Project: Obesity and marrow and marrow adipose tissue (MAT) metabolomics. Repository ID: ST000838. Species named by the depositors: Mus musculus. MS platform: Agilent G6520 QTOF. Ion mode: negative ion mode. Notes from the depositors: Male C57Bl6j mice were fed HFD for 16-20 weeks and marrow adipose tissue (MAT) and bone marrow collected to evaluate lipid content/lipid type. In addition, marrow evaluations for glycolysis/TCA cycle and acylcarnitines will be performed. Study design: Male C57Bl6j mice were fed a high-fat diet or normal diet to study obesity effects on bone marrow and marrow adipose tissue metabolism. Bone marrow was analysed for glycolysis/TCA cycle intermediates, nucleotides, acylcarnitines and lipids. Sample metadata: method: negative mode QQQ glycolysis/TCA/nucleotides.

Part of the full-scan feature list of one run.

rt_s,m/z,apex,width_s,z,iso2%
458,258.998,2.4e4,5,-,-
458,371.012,2.4e4,5,-,-
458,483.027,1.2e4,5,-,-
458,316.957,1.1e4,5,-,-
458,428.972,9.5e3,4,-,-
458,260.996,8.2e3,6,-,-
458,318.954,7.5e3,5,-,-
458,338.940,7.4e3,4,-,-
458,450.953,7.4e3,4,-,-
459,201.040,4.2e5,5,1,2
459,187.043,1.8e5,5,1,5
459,146.984,1.2e5,8,1,34
459,313.054,4.9e4,5,1,-
459,186.046,4.3e4,5,-,-
459,223.021,2.8e4,5,-,-
459,335.036,2.5e4,5,-,-
459,425.067,2.3e4,5,-,-
459,280.980,1.8e4,6,-,-
459,392.994,1.5e4,6,-,-
459,447.049,1.3e4,5,-,-
459,505.008,9.9e3,3,-,-
459,476.980,8.9e3,5,-,-
459,373.010,8.8e3,5,-,-
459,168.966,7.4e3,8,-,-
459,537.080,7.1e3,4,-,-
459,119.036,6.9e3,8,-,-
460,89.025,2.3e4,7,-,-
460,111.007,1.0e4,7,-,-
460,419.019,9.2e3,5,-,-
460,215.055,9.0e3,7,-,-
460,103.041,8.4e3,7,-,-
460,129.026,8.3e3,4,-,-
460,364.965,7.6e3,4,-,-
460,395.054,7.2e3,5,-,-
460,245.004,7.1e3,4,-,-
461,171.029,6.0e4,7,1,-
461,193.011,2.0e4,6,-,-
461,275.014,1.3e4,6,-,-
461,440.999,7.6e3,8,-,-
461,417.038,7.2e3,7,-,-
462,240.050,2.5e4,7,1,-
462,357.017,8.1e3,7,-,-
462,266.077,7.9e3,7,-,-
463,128.036,8.3e4,11,1,-
464,154.063,3.9e4,14,1,-
464,210.040,9.6e3,10,-,-
465,150.018,8.5e3,10,-,-
465,185.995,8.3e3,12,-,-
475,118.970,1.3e4,104,-,-
476,551.030,7.2e3,76,1,-
477,550.950,7.6e3,89,-,-
479,387.028,2.2e4,100,-,-
479,574.909,8.0e3,102,-,-
480,305.025,2.2e4,105,-,-
480,574.994,1.5e4,87,-,-
480,469.030,1.2e4,87,1,-
480,386.945,1.1e4,105,-,-
480,468.948,8.7e3,102,-,-
480,320.973,7.4e3,104,-,-
481,345.017,2.7e4,103,1,-
481,427.020,1.6e4,90,-,-
481,509.021,9.5e3,86,1,-
482,508.941,7.8e3,102,-,-
483,116.973,4.0e4,104,-,-
485,532.985,1.8e4,89,1,-
485,614.984,1.1e4,78,-,-
486,492.992,2.2e4,90,-,-
486,680.929,7.3e3,34,-,-
488,598.950,1.2e4,33,-,-
492,191.057,8.4e3,12,-,-
497,492.908,7.7e3,120,-,-
498,328.986,3.5e4,140,-,-
498,450.982,1.9e4,104,-,-
498,622.907,8.1e3,64,-,-
499,410.989,3.1e4,102,1,-
502,474.943,1.0e4,143,-,-
503,556.945,9.4e3,89,-,-
503,540.913,7.5e3,120,-,-
504,516.953,1.5e4,105,1,-
504,434.951,1.4e4,154,-,-
508,368.979,2.1e4,139,1,-
508,598.953,1.1e4,55,-,-
523,246.983,3.3e4,188,-,-
523,181.011,1.4e4,232,-,-
523,263.014,1.1e4,108,-,-
526,141.018,2.0e5,134,1,-
526,59.015,3.6e4,156,-,-
527,344.934,7.5e3,161,-,-
529,304.941,1.1e4,157,-,-
533,222.938,7.6e3,246,-,-
534,426.937,7.7e3,105,-,-
545,92.929,9.9e3,201,-,-
562,135.031,2.2e4,10,-,-
567,191.057,1.6e4,7,-,-
573,352.947,1.5e4,96,-,-
573,392.939,1.1e4,91,-,-
574,434.867,7.4e3,100,-,-
576,458.910,8.3e3,85,-,-
577,179.057,8.3e3,15,-,-
578,286.975,2.0e4,186,1,-
578,1152.579,7.1e3,69,-,-
579,416.902,7.2e3,90,-,-
580,710.754,8.4e3,73,-,-
583,930.694,1.1e4,65,-,-
586,816.717,8.3e3,71,-,-
587,652.794,6.9e3,68,-,-
588,1046.615,8.3e3,71,-,-
589,557.462,2.6e4,22,1,-
589,824.730,1.4e4,68,-,-
589,718.765,9.8e3,68,-,-
591,270.944,1.6e4,121,-,-
591,310.937,1.2e4,120,-,-
591,506.836,1.1e4,71,-,-
591,546.829,9.5e3,70,-,-
591,262.931,7.3e3,229,-,-
592,334.898,1.1e4,84,-,-
592,376.909,9.7e3,101,-,-
592,758.753,7.5e3,69,-,-
592,776.726,7.1e3,70,-,-
593,188.941,2.0e4,71,-,-
593,612.800,1.6e4,70,-,-
593,400.871,1.4e4,70,-,-
593,498.823,7.7e3,78,-,-
594,204.972,1.6e4,140,-,-
594,564.796,8.0e3,73,-,-
596,440.864,9.2e3,71,-,-
599,151.027,1.2e4,25,-,-
601,458.830,9.8e3,84,-,-
601,195.053,8.1e3,46,-,-
602,328.903,7.4e3,204,-,-
603,294.906,1.2e4,69,-,-
608,352.865,1.1e4,113,-,-
609,228.933,1.4e4,88,-,-
609,286.893,1.1e4,131,-,-
609,559.476,9.0e3,45,-,-
610,246.900,1.2e4,88,-,-
610,392.858,9.8e3,84,-,-
610,604.801,7.5e3,74,-,-
619,575.471,1.1e4,35,1,-
619,573.456,9.2e3,35,-,-
628,595.497,1.9e4,52,1,13
629,378.244,9.0e3,13,1,-
663,271.006,1.1e4,24,1,-
664,167.022,2.3e5,38,1,1
664,335.051,1.8e4,16,1,-
664,189.005,1.2e4,35,1,-
664,124.016,7.7e3,39,-,-
665,593.481,1.6e4,57,1,-
678,591.466,8.2e3,27,1,-
681,238.079,1.7e4,18,2,-
682,131.083,9.1e3,41,1,-
688,445.335,2.6e4,13,1,-
697,537.418,1.0e4,29,-,-
701,447.349,1.1e4,32,-,-
705,449.365,7.2e3,31,-,-
708,132.031,8.7e3,18,-,-
708,203.058,7.3e3,67,-,-
711,145.099,1.5e4,36,-,-
715,224.063,7.1e4,9,2,-
715,225.067,1.8e4,10,2,-
718,255.235,1.4e4,535,-,-
718,467.376,1.4e4,19,1,-
721,250.032,9.3e3,26,-,-
723,146.047,5.9e4,24,1,1
723,168.029,1.9e4,26,1,-
723,225.988,8.7e3,26,-,-
725,128.036,8.0e3,30,-,-
736,283.266,1.2e4,564,-,-
740,246.077,8.4e3,12,2,-
750,188.941,1.2e4,48,-,-
763,262.875,7.1e3,76,-,-
771,254.625,2.2e4,11,2,-
784,255.633,2.3e4,11,2,-
793,433.240,1.3e4,10,1,-
795,365.272,7.8e3,11,1,-
799,204.915,1.6e4,115,-,-
817,263.629,8.9e3,15,2,-
826,108.903,9.4e3,171,-,-
829,278.849,8.1e3,147,-,-
830,110.900,7.5e3,148,-,-
844,156.992,1.0e4,64,1,-
847,220.889,2.2e4,84,-,-
847,276.855,7.0e3,58,-,-
851,248.974,6.2e4,235,1,-
852,236.863,1.9e4,32,-,-
852,294.824,9.8e3,38,-,-
863,92.929,8.0e3,5,-,-
958,267.127,2.2e4,13,1,-
980,507.228,8.3e3,15,1,-
982,253.026,1.0e4,7,1,-
983,315.045,2.7e4,7,1,4
984,215.070,4.5e4,7,1,-
984,545.110,8.0e3,6,1,-
987,422.956,1.0e4,40,1,-
988,239.095,4.7e4,8,1,-
988,756.966,1.0e4,35,1,28
990,406.982,1.3e4,49,1,42
991,740.991,9.3e3,31,1,35
991,424.950,6.9e3,36,1,-
993,335.038,2.0e4,30,-,-
